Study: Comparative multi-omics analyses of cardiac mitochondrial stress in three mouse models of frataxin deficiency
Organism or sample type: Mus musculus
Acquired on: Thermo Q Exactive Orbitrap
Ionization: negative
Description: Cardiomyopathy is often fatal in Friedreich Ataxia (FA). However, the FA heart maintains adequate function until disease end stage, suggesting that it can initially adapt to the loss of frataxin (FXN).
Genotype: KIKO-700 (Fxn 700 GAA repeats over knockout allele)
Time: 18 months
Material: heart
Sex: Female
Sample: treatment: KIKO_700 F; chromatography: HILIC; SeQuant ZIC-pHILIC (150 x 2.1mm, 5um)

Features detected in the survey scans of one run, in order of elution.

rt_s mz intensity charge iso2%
347 108.997 1.5e4 - -
347 193.062 1.3e4 - -
347 198.041 1.3e4 - -
347 151.021 1.2e4 - -
348 112.056 1.8e4 - -
348 153.056 1.5e4 - -
348 177.967 1.4e4 - -
348 125.007 1.2e4 - -
348 205.025 1.2e4 - -
349 176.039 4.5e4 - -
349 204.000 2.8e4 - -
349 447.034 1.5e4 - -
349 115.023 1.4e4 - -
349 128.018 1.4e4 - -
351 150.002 2.1e4 - -
351 112.047 1.8e4 - -
351 208.119 1.8e4 - -
351 268.140 1.6e4 - -
351 109.009 1.5e4 - -
351 144.992 1.4e4 - -
351 368.006 1.2e4 - -
352 109.000 3.4e4 - -
352 170.833 1.9e4 - -
352 192.103 1.7e4 - -
352 284.030 1.5e4 - -
352 185.057 1.4e4 - -
352 128.072 1.4e4 - -
352 383.983 1.3e4 - -
353 188.035 1.9e4 - -
353 441.017 1.8e4 - -
353 183.041 1.4e4 - -
356 144.103 1.5e4 - -
356 168.836 1.4e4 - -
356 97.041 1.3e4 - -
357 109.001 3.8e4 - -
357 184.038 1.6e4 - -
357 120.066 1.6e4 - -
357 109.034 1.5e4 - -
357 119.031 1.4e4 - -
358 190.072 3.6e4 - -
358 154.037 1.3e4 - -
358 251.078 1.2e4 - -
360 410.042 1.3e4 - -
361 177.048 1.9e4 - -
361 216.124 1.8e4 - -
361 172.134 1.8e4 - -
361 119.039 1.7e4 - -
361 276.145 1.5e4 - -
362 148.061 1.4e5 - -
362 158.118 2.8e4 - -
362 128.040 2.1e4 - -
362 209.057 1.7e4 - -
362 202.108 1.4e4 - -
362 234.033 1.3e4 - -
362 181.050 1.3e4 - -
362 250.093 1.3e4 - -
362 281.248 1.3e4 - -
363 200.056 5.1e4 - -
363 407.055 2.9e4 - -
363 383.024 2.4e4 - -
363 344.073 1.7e4 - -
363 144.981 1.7e4 - -
363 306.076 1.6e4 - -
363 280.036 1.5e4 - -
363 509.113 1.4e4 - -
363 151.021 1.3e4 - -
363 204.041 1.2e4 - -
365 301.021 5.7e4 - -
365 407.068 5.3e4 - -
365 487.131 4.9e4 - -
365 401.051 4.8e4 - -
365 385.074 3.8e4 - -
365 341.039 2.6e4 - -
365 264.145 2.5e4 - -
365 234.976 1.9e4 - -
365 423.032 1.2e4 - -
366 328.040 4.2e4 - -
366 138.039 2.0e4 - -
366 203.046 1.5e4 - -
366 193.062 1.4e4 - -
366 151.008 1.3e4 - -
366 108.020 1.3e4 - -
367 378.061 6.1e4 - -
367 289.068 4.4e4 - -
367 299.161 3.5e4 - -
367 244.059 3.4e4 - -
367 483.055 3.0e4 - -
367 180.033 2.9e4 - -
367 147.066 2.8e4 - -
367 347.047 1.8e4 - -
367 279.052 1.4e4 - -
367 128.018 1.3e4 - -
369 228.051 8.2e4 - -
369 149.988 6.4e4 - -
369 265.148 1.6e4 - -
369 417.322 1.4e4 - -
369 145.025 1.3e4 - -
370 346.055 5.3e4 - -
370 145.062 4.7e4 - -
370 138.031 4.3e4 - -
370 216.088 1.4e4 - -
370 117.075 1.2e4 - -
371 195.087 3.7e4 - -
371 112.988 2.4e4 - -
371 232.046 1.5e4 - -
371 181.051 1.4e4 - -
371 154.993 1.3e4 - -
371 76.012 1.2e4 - -
372 109.001 3.7e4 - -
372 128.030 2.2e4 - -
372 114.002 1.8e4 - -
372 119.030 1.8e4 - -
372 152.012 1.5e4 - -
372 191.046 1.4e4 - -
372 142.996 1.4e4 - -
374 263.117 5.3e4 - -
374 168.066 3.0e4 - -
374 172.958 2.0e4 - -
374 152.002 1.4e4 - -
374 186.041 1.3e4 - -
374 159.041 1.3e4 - -
375 213.124 9.0e4 - -
375 138.056 6.9e4 - -
375 273.145 2.0e4 - -
375 177.023 1.8e4 - -
375 177.048 1.7e4 - -
376 212.002 6.5e4 - -
376 149.988 6.5e4 - -
376 379.101 4.2e4 - -
376 199.098 1.3e4 - -
376 144.992 1.2e4 - -
377 245.077 2.8e4 - -
377 135.025 2.6e4 - -
379 150.001 7.6e4 - -
379 146.908 3.4e4 - -
379 152.064 1.7e4 - -
379 185.045 1.6e4 - -
380 202.108 5.1e4 - -
380 109.001 3.6e4 - -
380 148.906 1.8e4 - -
380 198.077 1.2e4 - -
383 136.028 9.4e4 - -
383 375.055 6.8e4 - -
383 173.005 3.1e4 - -
384 171.008 9.8e4 - -
384 194.049 4.0e4 - -
384 369.038 2.3e4 - -
384 250.948 1.7e4 - -
384 351.010 1.7e4 - -
384 435.063 1.5e4 - -
384 185.057 1.4e4 - -
384 168.005 1.2e4 - -
384 397.036 1.2e4 - -
385 277.043 5.4e4 - -
385 125.047 2.2e4 - -
385 302.012 2.0e4 - -
385 335.001 1.7e4 - -
385 191.010 1.6e4 - -
385 127.034 1.4e4 - -
386 299.037 1.3e5 1 -
386 293.020 1.0e5 - -
386 359.046 8.5e4 1 -
386 217.021 5.4e4 - -
386 321.019 5.3e4 - -
386 274.993 5.1e4 - -
386 381.028 3.4e4 - -
386 451.041 2.8e4 - -
386 183.006 2.8e4 - -
386 157.013 2.7e4 - -
386 397.005 2.4e4 - -
386 350.979 2.2e4 - -
386 435.032 2.2e4 - -
386 144.045 2.0e4 - -
386 268.976 1.9e4 - -
386 457.058 1.7e4 - -
386 276.990 1.5e4 - -
388 375.023 7.9e4 - -
388 190.072 3.7e4 - -
388 315.002 1.2e4 - -
389 98.967 5.4e4 - -
389 346.056 3.1e4 - -
389 286.070 3.1e4 - -
389 232.999 1.8e4 - -
389 296.975 1.7e4 - -
389 111.028 1.7e4 - -
389 186.041 1.3e4 - -
389 135.056 1.2e4 - -
390 172.958 1.7e4 - -
390 166.994 1.4e4 - -
392 136.891 6.4e4 - -
392 313.089 1.8e4 - -
392 181.050 1.3e4 - -
393 177.048 1.6e4 - -
393 143.054 1.6e4 - -
393 172.830 1.4e4 - -
393 197.057 1.4e4 - -
394 135.895 2.5e4 - -
394 283.082 2.5e4 - -
394 168.836 2.1e4 - -
394 92.928 1.5e4 - -
